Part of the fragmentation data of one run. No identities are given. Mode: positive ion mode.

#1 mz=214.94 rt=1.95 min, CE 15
m/z 89.53;17 116.94;26 117.85;34 130.99;18 132.02;23 134.95;100 136.94;14 137.07;17 176.08;20 178.02;58 184.02;16 204.95;30 214.90;11.

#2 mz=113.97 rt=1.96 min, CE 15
m/z 84.72;100.

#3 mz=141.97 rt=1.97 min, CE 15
m/z 86.95;21 102.02;77 102.03;59 104.02;100 104.02;20 120.03;17.

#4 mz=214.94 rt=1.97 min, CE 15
m/z 53.23;34 111.05;18 112.68;16 113.00;84 114.05;19 116.94;27 118.93;100 122.96;24 122.98;94 136.69;14 137.01;42 156.97;39 157.97;41 203.16;25 208.88;14.

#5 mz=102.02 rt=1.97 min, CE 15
m/z 55.22;28 57.31;57 60.74;100 61.32;65 64.11;59 66.55;24 68.37;51 76.33;30 86.49;28 90.93;8 92.35;21 92.76;19 94.43;34 95.17;22 95.32;40 97.30;30 97.64;35 99.00;20.

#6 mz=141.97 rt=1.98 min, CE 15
m/z 60.99;100 81.96;65 131.20;38.

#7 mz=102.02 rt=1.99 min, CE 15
m/z 64.95;100.

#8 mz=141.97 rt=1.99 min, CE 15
m/z 62.99;43 101.96;42 102.02;23 103.92;75 104.02;100 115.06;42.

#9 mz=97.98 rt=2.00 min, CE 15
m/z 97.08;100.

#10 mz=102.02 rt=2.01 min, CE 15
m/z 53.42;31 55.93;18 59.05;21 59.28;15 60.28;57 60.53;34 62.62;44 62.79;30 64.71;44 65.79;42 67.05;14 67.45;20 69.33;58 69.93;17 75.21;18 76.87;47 77.37;85 78.62;61 82.11;21 84.09;31 85.60;40 95.08;24 97.97;22 98.77;100 101.96;20.

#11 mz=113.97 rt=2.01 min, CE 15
m/z 51.75;100 67.99;35.

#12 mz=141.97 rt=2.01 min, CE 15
m/z 95.36;38 102.02;32 102.25;100 103.01;68 104.02;42 113.12;66 138.93;96.

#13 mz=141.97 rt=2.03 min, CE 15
m/z 60.99;44 73.98;49 74.02;74 101.96;60 102.79;26 104.02;100 106.13;30.

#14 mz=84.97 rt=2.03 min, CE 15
m/z 77.68;100.

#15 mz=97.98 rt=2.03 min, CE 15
m/z 54.50;100.

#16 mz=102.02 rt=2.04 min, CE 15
m/z 50.51;32 51.64;23 59.00;30 61.12;100 63.84;44 64.16;23 66.10;51 66.56;35 76.91;49 79.04;26 79.47;58 80.73;46 83.20;71 85.00;23 85.91;25 86.87;38 87.85;31 90.47;23 94.10;61 98.13;36 98.87;45.

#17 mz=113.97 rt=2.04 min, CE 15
m/z 110.65;100.

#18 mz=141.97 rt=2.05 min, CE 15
m/z 60.99;68 96.98;59 102.02;97 104.02;100.

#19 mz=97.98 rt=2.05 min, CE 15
m/z 88.88;100.

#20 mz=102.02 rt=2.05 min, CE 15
m/z 74.10;100.

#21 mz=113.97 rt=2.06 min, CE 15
m/z 67.74;100 97.11;68.

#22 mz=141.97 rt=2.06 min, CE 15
m/z 60.99;46 62.99;41 100.97;34 102.02;100 125.98;48.

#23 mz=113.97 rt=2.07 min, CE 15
m/z 50.51;65 50.59;50 51.69;29 57.42;29 58.18;32 59.83;24 62.33;18 63.65;27 69.34;43 75.72;18 78.87;20 82.42;63 85.17;46 85.91;46 87.88;23 93.86;43 100.07;44 100.58;75 104.58;74 106.06;42 107.31;32 107.90;24 109.05;100 113.90;29 113.97;33.

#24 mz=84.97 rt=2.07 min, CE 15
m/z 77.15;100.

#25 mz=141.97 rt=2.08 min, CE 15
m/z 57.68;25 69.16;52 76.83;40 83.09;33 102.02;100 104.02;28.

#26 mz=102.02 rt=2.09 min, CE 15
m/z 65.84;100.

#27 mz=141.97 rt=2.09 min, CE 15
m/z 60.99;50 102.02;100 102.02;24 105.82;25.

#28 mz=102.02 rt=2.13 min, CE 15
m/z 62.19;100.

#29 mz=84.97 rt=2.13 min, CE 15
m/z 58.22;100.

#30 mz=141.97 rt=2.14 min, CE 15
m/z 60.99;27 97.11;47 97.97;100 102.02;78.

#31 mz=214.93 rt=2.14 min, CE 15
m/z 92.91;27 115.37;22 118.39;54 118.98;100 139.98;35 140.97;23 154.99;19 158.97;57 166.49;95 173.10;73 174.98;57 192.99;36 206.84;20 215.15;37.

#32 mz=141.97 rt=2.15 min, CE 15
m/z 60.99;100 102.02;18 104.02;94.

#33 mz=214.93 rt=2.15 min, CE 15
m/z 62.60;40 96.93;29 114.97;64 120.71;47 120.96;35 132.94;57 136.94;19 136.94;46 139.93;66 140.97;45 174.11;100 215.12;31.

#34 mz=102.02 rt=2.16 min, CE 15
m/z 51.78;35 51.81;39 55.39;35 57.03;21 58.44;100 63.61;28 66.97;43 67.66;19 73.38;22 79.25;24 85.16;70 87.09;84 95.43;82 96.06;58 96.33;18 98.24;29.

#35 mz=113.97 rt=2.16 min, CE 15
m/z 73.88;22 82.90;100.

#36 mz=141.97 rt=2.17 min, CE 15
m/z 102.02;100 104.01;30 123.03;40 126.42;58 131.45;20 136.61;10.

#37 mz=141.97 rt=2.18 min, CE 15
m/z 102.02;38 103.00;85 104.01;100.

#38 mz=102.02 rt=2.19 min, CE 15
m/z 50.58;25 52.54;23 53.03;84 53.69;22 54.61;31 55.20;44 56.08;47 56.61;18 57.59;37 60.33;49 67.01;25 69.37;95 70.06;76 75.44;22 75.82;68 76.96;24 83.79;55 86.94;18 88.63;70 89.12;79 89.99;100 90.63;43 90.90;37 92.55;33 93.96;17 98.45;46.

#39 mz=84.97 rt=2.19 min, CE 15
m/z 61.45;100.

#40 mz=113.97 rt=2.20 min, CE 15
m/z 101.76;100.

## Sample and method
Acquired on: Waters SYNAPT G2-S
